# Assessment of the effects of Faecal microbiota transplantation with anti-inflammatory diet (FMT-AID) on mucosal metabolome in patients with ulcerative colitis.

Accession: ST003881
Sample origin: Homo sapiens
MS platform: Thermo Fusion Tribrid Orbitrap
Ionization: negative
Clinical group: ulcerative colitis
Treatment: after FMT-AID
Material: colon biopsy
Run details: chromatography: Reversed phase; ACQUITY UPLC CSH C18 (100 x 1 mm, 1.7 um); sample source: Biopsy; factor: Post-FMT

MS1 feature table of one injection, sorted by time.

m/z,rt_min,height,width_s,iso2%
728.5612,11.06,1.4e4,44,-
777.5655,11.06,1.1e4,32,-
593.4788,11.06,1.1e4,16,-
325.2750,11.06,1.0e4,7,-
367.1586,11.06,9.3e3,11,-
555.4824,11.06,8.5e3,7,-
530.3022,11.09,9.8e4,9,31
480.3098,11.09,6.9e4,9,-
540.3062,11.09,5.3e4,7,-
626.2770,11.09,4.2e4,7,-
90.9939,11.09,2.9e4,37,-
612.2615,11.09,2.5e4,7,-
349.2750,11.09,2.0e4,9,-
329.2699,11.09,2.0e4,23,-
557.3207,11.09,1.8e4,7,-
773.5348,11.09,9.1e3,18,-
422.2680,11.11,1.1e5,7,-
670.2890,11.11,1.7e4,9,-
325.2384,11.11,1.7e4,11,-
133.0141,11.11,1.6e4,60,-
546.3934,11.11,1.2e4,23,-
520.2659,11.14,9.4e4,9,-
653.4062,11.14,6.4e4,9,-
271.2281,11.14,6.3e4,11,-
494.3620,11.14,3.8e4,21,-
552.2039,11.14,3.7e4,9,-
313.2750,11.14,1.4e4,7,-
401.2464,11.17,5.6e4,112,-
513.3223,11.17,4.4e4,9,-
173.5398,11.17,3.8e4,11,-
597.4850,11.17,8.3e3,12,-
327.1915,11.20,7.2e4,125,-
691.3986,11.20,4.1e4,7,-
90.9938,11.20,2.7e4,7,-
578.3465,11.20,1.4e4,7,-
311.1826,11.20,1.4e4,36,-
353.3062,11.20,8.5e3,18,-
528.2731,11.20,7.2e3,11,-
297.0968,11.20,6.8e3,11,-
325.1959,11.23,2.3e4,62,-
748.5697,11.23,2.3e4,36,-
321.2203,11.23,1.4e4,94,-
297.1629,11.23,1.2e4,25,-
598.3358,11.23,1.1e4,7,-
269.1314,11.23,6.9e3,12,-
325.2021,11.23,6.7e3,11,-
634.3341,11.26,9.8e4,9,-
91.0047,11.26,5.4e4,12,-
556.3178,11.26,5.2e4,9,-
506.3254,11.26,2.7e4,11,-
652.2930,11.26,2.2e4,7,-
731.4049,11.29,8.9e4,11,30
77.2697,11.29,4.1e4,7,-
758.4240,11.29,3.3e4,9,-
448.2835,11.29,2.8e4,9,-
999.6437,11.29,2.8e4,7,-
741.4339,11.29,2.6e4,7,-
281.2488,11.29,1.5e4,94,-
239.0598,11.29,1.3e4,7,-
363.2213,11.29,8.4e3,18,-
578.2193,11.32,4.9e4,11,-
957.5968,11.32,2.0e4,7,-
608.2521,11.32,1.9e4,9,-
119.5731,11.32,1.7e4,7,-
115.9227,11.32,1.2e4,16,-
492.3101,11.32,8.8e3,11,-
361.2153,11.35,3.7e4,11,-
478.4131,11.35,3.4e4,9,-
91.0132,11.35,3.0e4,32,-
311.2314,11.35,1.9e4,28,-
325.2513,11.35,1.6e4,37,-
363.2126,11.35,1.1e4,7,-
616.3623,11.38,1.0e5,7,-
173.5381,11.38,6.2e4,44,-
403.2620,11.38,5.5e4,117,-
788.5454,11.38,4.5e4,112,-
747.5174,11.38,2.6e4,59,-
311.1584,11.38,2.5e4,23,-
249.1531,11.38,2.2e4,53,-
533.2884,11.38,1.0e4,46,-
354.2192,11.38,8.6e3,30,-
112.9990,11.38,8.4e3,14,-
773.5348,11.38,7.6e3,14,-
363.2671,11.38,6.8e3,9,-
136.8915,11.41,1.4e4,25,-
719.5351,11.41,9.1e3,37,-
92.0076,11.41,6.2e3,20,-
327.2906,11.44,1.3e4,7,-
527.3054,11.44,9.3e3,36,-
147.0297,11.44,8.6e3,18,-
486.2991,11.47,6.9e4,12,-
536.2087,11.47,6.6e4,11,-
873.5747,11.47,2.9e4,7,-
401.1427,11.47,2.7e4,7,-
566.2415,11.47,2.4e4,11,-
109.0705,11.47,1.8e4,9,-
321.2437,11.47,1.5e4,9,-
572.2584,11.47,1.4e4,7,-
327.1270,11.47,1.1e4,7,-
748.4603,11.47,1.1e4,7,-
